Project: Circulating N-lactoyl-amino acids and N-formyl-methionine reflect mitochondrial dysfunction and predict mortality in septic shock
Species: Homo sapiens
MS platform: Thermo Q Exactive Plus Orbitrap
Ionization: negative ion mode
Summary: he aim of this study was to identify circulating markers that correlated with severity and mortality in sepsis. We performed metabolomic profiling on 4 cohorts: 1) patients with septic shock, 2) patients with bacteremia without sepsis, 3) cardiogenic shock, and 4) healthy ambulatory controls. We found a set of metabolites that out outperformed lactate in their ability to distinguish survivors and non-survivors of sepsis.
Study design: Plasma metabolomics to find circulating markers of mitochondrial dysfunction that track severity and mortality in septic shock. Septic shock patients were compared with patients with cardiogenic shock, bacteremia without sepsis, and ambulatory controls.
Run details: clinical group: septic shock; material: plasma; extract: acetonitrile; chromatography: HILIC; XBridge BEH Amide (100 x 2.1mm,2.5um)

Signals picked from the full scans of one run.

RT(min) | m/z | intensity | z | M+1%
1.45 | 199.171 | 2.4e7 | - | -
1.45 | 215.838 | 1.7e7 | - | -
1.45 | 224.062 | 1.2e7 | 2 | 19
1.45 | 114.936 | 1.0e7 | - | -
1.45 | 217.836 | 7.1e6 | - | -
1.45 | 197.155 | 5.7e6 | 1 | 13
1.45 | 232.059 | 2.6e6 | 2 | 18
1.45 | 304.771 | 2.1e6 | - | -
1.45 | 298.247 | 1.4e6 | - | -
1.45 | 225.070 | 1.4e6 | 2 | 23
1.45 | 121.030 | 1.2e6 | - | -
1.45 | 225.060 | 1.1e6 | 2 | 22
1.45 | 112.986 | 1.0e6 | - | -
1.47 | 344.108 | 1.4e7 | 1 | 17
1.47 | 101.061 | 3.9e6 | 1 | 7
1.47 | 194.015 | 2.3e6 | 1 | 11
1.47 | 195.139 | 2.3e6 | 1 | 18
1.49 | 171.139 | 7.2e6 | 1 | 11
1.49 | 123.902 | 3.5e6 | - | -
1.49 | 864.577 | 2.2e6 | 1 | 57
1.49 | 115.040 | 2.0e6 | 1 | 5
1.49 | 94.038 | 1.5e6 | 1 | 5
1.49 | 421.224 | 1.5e6 | 1 | 25
1.49 | 222.090 | 1.3e6 | - | -
1.49 | 241.181 | 1.2e6 | 1 | 15
1.49 | 868.607 | 1.2e6 | 1 | 47
1.49 | 125.900 | 1.2e6 | - | -
1.51 | 137.025 | 2.4e8 | 1 | 8
1.51 | 293.176 | 7.9e6 | 1 | 18
1.51 | 840.576 | 2.8e6 | 1 | 52
1.51 | 193.123 | 1.7e6 | 1 | 13
1.51 | 157.087 | 1.4e6 | 1 | 7
1.51 | 271.228 | 1.1e6 | 1 | 17
1.53 | 292.102 | 4.5e6 | 1 | 15
1.53 | 239.166 | 1.3e6 | 1 | 17
1.55 | 169.124 | 8.2e6 | 1 | 9
1.55 | 157.123 | 6.8e6 | 1 | 10
1.55 | 816.577 | 5.9e6 | 1 | 54
1.55 | 844.608 | 1.4e6 | 1 | 52
1.57 | 223.098 | 3.0e7 | 1 | 13
1.57 | 246.075 | 7.0e6 | 2 | 23
1.57 | 279.614 | 3.2e6 | 2 | 30
1.57 | 818.591 | 2.7e6 | 1 | 41
1.57 | 179.108 | 1.2e6 | - | -
1.59 | 165.092 | 8.2e6 | 1 | 11
1.59 | 148.041 | 4.5e6 | 1 | 8
1.59 | 167.035 | 3.2e6 | 1 | 9
1.59 | 185.118 | 3.2e6 | 1 | 10
1.59 | 213.150 | 3.1e6 | 1 | 12
1.59 | 313.239 | 3.0e6 | 1 | 21
1.59 | 167.108 | 2.3e6 | 1 | 10
1.59 | 315.254 | 2.1e6 | 1 | 18
1.59 | 115.077 | 1.7e6 | 1 | 6
1.59 | 227.997 | 1.3e6 | 1 | 7
1.59 | 215.165 | 1.2e6 | 1 | 14
1.61 | 143.108 | 1.6e7 | 1 | 8
1.61 | 187.134 | 3.5e6 | 1 | 11
1.61 | 311.223 | 3.5e6 | 1 | 17
1.61 | 360.103 | 3.4e6 | 1 | 17
1.61 | 280.622 | 3.0e6 | 2 | 32
1.61 | 107.050 | 1.3e6 | - | -
1.61 | 183.103 | 1.2e6 | 1 | 8
1.61 | 431.211 | 1.1e6 | 1 | 25
1.61 | 101.025 | 1.1e6 | - | -
1.63 | 182.046 | 3.9e6 | 1 | 9
1.65 | 129.056 | 5.5e7 | 1 | 7
1.65 | 159.103 | 1.0e6 | - | -
1.67 | 247.083 | 4.3e6 | 1 | 10
1.67 | 221.083 | 1.2e6 | 2 | 23
1.67 | 141.092 | 1.1e6 | 1 | 9
1.69 | 582.379 | 2.5e6 | 1 | 29
1.71 | 580.363 | 4.2e6 | 1 | 30
1.71 | 254.623 | 4.1e6 | 2 | 28
1.73 | 554.347 | 8.2e6 | 1 | 29
1.73 | 578.347 | 3.2e6 | 1 | 34
1.73 | 537.331 | 1.2e6 | 1 | 23
1.73 | 146.966 | 1.2e6 | - | -
1.73 | 524.279 | 1.1e6 | 1 | 29
1.75 | 255.631 | 2.3e6 | 2 | 28
1.75 | 87.009 | 2.0e6 | - | -
1.75 | 500.279 | 1.2e6 | 1 | 28
1.81 | 263.023 | 1.1e6 | 1 | 10
1.83 | 87.009 | 5.1e6 | 1 | 3
1.83 | 90.019 | 2.3e6 | - | -
1.85 | 416.157 | 6.2e6 | 1 | 20
1.85 | 114.020 | 1.5e6 | 1 | 4
1.93 | 254.982 | 2.0e6 | 1 | 6
1.93 | 155.002 | 1.5e6 | 1 | 4
1.95 | 115.040 | 1.4e7 | 1 | 6
1.97 | 389.138 | 1.1e6 | 1 | 21
1.99 | 707.329 | 6.6e6 | 1 | 40
2.01 | 115.076 | 2.2e6 | 1 | 7
2.03 | 165.056 | 2.9e6 | 1 | 11
2.11 | 80.917 | 1.1e7 | - | -
2.11 | 180.842 | 2.1e6 | - | -
2.13 | 433.087 | 2.7e7 | 1 | 20
2.13 | 178.844 | 2.2e6 | - | -
2.13 | 142.917 | 1.4e6 | - | -
2.13 | 140.919 | 1.4e6 | - | -
2.16 | 121.030 | 2.5e7 | 1 | 7
2.16 | 80.917 | 1.4e7 | - | -
2.16 | 78.919 | 1.1e7 | - | -
2.22 | 151.051 | 3.8e6 | 1 | 8
2.22 | 273.972 | 3.8e6 | 1 | 10
2.22 | 211.073 | 2.1e6 | 1 | 22
2.24 | 254.623 | 1.9e6 | 2 | 36
2.28 | 353.161 | 6.6e7 | 1 | 20
2.28 | 177.128 | 1.4e6 | - | -
2.28 | 107.051 | 1.3e6 | - | -
2.28 | 578.347 | 1.1e6 | 1 | 30
2.30 | 707.329 | 4.7e6 | 1 | 42
2.30 | 101.025 | 4.6e6 | 1 | 5
2.30 | 554.347 | 2.6e6 | - | -
2.32 | 548.214 | 4.8e6 | 1 | 30
2.36 | 101.061 | 1.8e6 | - | -
2.36 | 174.056 | 1.2e6 | 1 | 11
2.36 | 723.324 | 1.2e6 | 1 | 38
2.38 | 131.071 | 6.5e6 | 1 | 6
2.38 | 129.019 | 1.1e6 | 1 | 6
2.42 | 389.100 | 3.3e6 | 1 | 20
2.48 | 564.209 | 1.2e6 | 1 | 33
2.50 | 194.046 | 1.2e8 | 1 | 10
2.50 | 150.056 | 8.0e6 | 1 | 7
2.50 | 93.035 | 1.8e6 | 1 | 5
2.54 | 255.631 | 4.7e6 | 2 | 27
2.54 | 115.040 | 4.5e6 | 1 | 6
2.54 | 204.067 | 1.9e6 | 1 | 12
2.54 | 236.093 | 1.7e6 | 1 | 11
2.54 | 83.025 | 1.1e6 | - | -
2.56 | 90.019 | 3.6e6 | - | -
2.56 | 328.162 | 2.1e6 | 2 | 37
2.58 | 369.156 | 6.9e7 | 1 | 20
2.58 | 288.620 | 1.0e7 | 2 | 30
2.58 | 94.981 | 4.3e6 | - | -
2.58 | 116.929 | 2.8e6 | - | -
2.58 | 367.140 | 2.4e6 | 1 | 22
2.58 | 172.958 | 2.2e6 | - | -
2.58 | 192.067 | 1.7e6 | 1 | 10
2.58 | 206.082 | 1.5e6 | 1 | 14
2.58 | 214.094 | 1.1e6 | 2 | 23
2.60 | 75.009 | 2.1e6 | - | -
2.60 | 232.029 | 1.5e6 | 1 | 10
2.60 | 119.017 | 1.2e6 | 1 | 4
2.60 | 103.004 | 1.1e6 | - | -
2.62 | 108.996 | 2.1e6 | - | -
2.64 | 87.009 | 6.9e7 | 1 | 3
2.64 | 90.019 | 3.5e7 | - | -
2.64 | 149.028 | 2.1e6 | 1 | 6
2.68 | 90.019 | 2.6e7 | - | -
2.68 | 121.030 | 1.1e6 | - | -
2.70 | 739.319 | 1.2e6 | 1 | 39
2.87 | 90.019 | 1.4e7 | - | -
2.91 | 117.056 | 5.5e7 | 1 | 5
2.91 | 357.110 | 2.0e6 | 1 | 18
2.93 | 379.091 | 1.2e6 | 1 | 22
2.97 | 151.061 | 2.7e6 | 1 | 6
2.99 | 87.009 | 2.4e7 | - | -
3.01 | 90.019 | 8.0e6 | - | -
3.01 | 131.071 | 1.1e6 | - | -
3.09 | 141.017 | 3.9e6 | 1 | 5
3.09 | 83.025 | 1.2e6 | - | -
3.13 | 236.010 | 1.2e6 | 1 | 7
3.17 | 405.132 | 2.0e6 | 1 | 21
3.17 | 89.025 | 1.1e6 | - | -
3.19 | 135.031 | 3.7e6 | 1 | 5
3.21 | 279.039 | 3.2e7 | 1 | 9
3.21 | 191.020 | 1.1e7 | 1 | 7
3.21 | 129.019 | 9.3e6 | 1 | 5
3.21 | 188.035 | 8.2e6 | 1 | 11
3.21 | 238.049 | 3.9e6 | 1 | 9
3.21 | 144.045 | 1.6e6 | 1 | 8
3.23 | 134.061 | 5.1e6 | 1 | 8
3.23 | 134.895 | 4.2e6 | - | -
3.23 | 177.023 | 2.4e6 | 1 | 8
3.23 | 136.892 | 1.3e6 | - | -
3.25 | 178.051 | 1.9e8 | 1 | 10
3.25 | 112.052 | 6.5e7 | 1 | 5
3.25 | 181.051 | 3.3e7 | - | -
3.25 | 148.028 | 1.5e7 | 1 | 5
3.25 | 214.028 | 8.6e6 | 1 | 11
3.27 | 267.109 | 4.0e6 | 1 | 11
3.27 | 221.030 | 1.4e6 | 1 | 9
3.27 | 96.970 | 1.3e6 | - | -
3.29 | 243.064 | 3.2e7 | 1 | 9
3.29 | 383.135 | 2.4e7 | 1 | 20
3.29 | 92.928 | 8.3e6 | - | -
3.29 | 419.112 | 2.6e6 | 1 | 20
3.29 | 117.019 | 1.7e6 | - | -
3.29 | 217.027 | 1.4e6 | 1 | 11
3.29 | 255.135 | 1.1e6 | 1 | 13
3.31 | 193.062 | 2.4e6 | 1 | 11
3.33 | 181.051 | 4.8e7 | 1 | 10
3.33 | 385.151 | 8.2e6 | 1 | 20
3.33 | 164.058 | 1.9e6 | 1 | 6
3.33 | 197.046 | 1.5e6 | 1 | 12
3.33 | 176.039 | 1.5e6 | - | -
3.38 | 281.055 | 1.3e7 | 1 | 10
3.44 | 157.037 | 2.9e6 | 1 | 5
3.53 | 92.035 | 1.3e6 | - | -
3.53 | 619.289 | 1.2e6 | 1 | 32
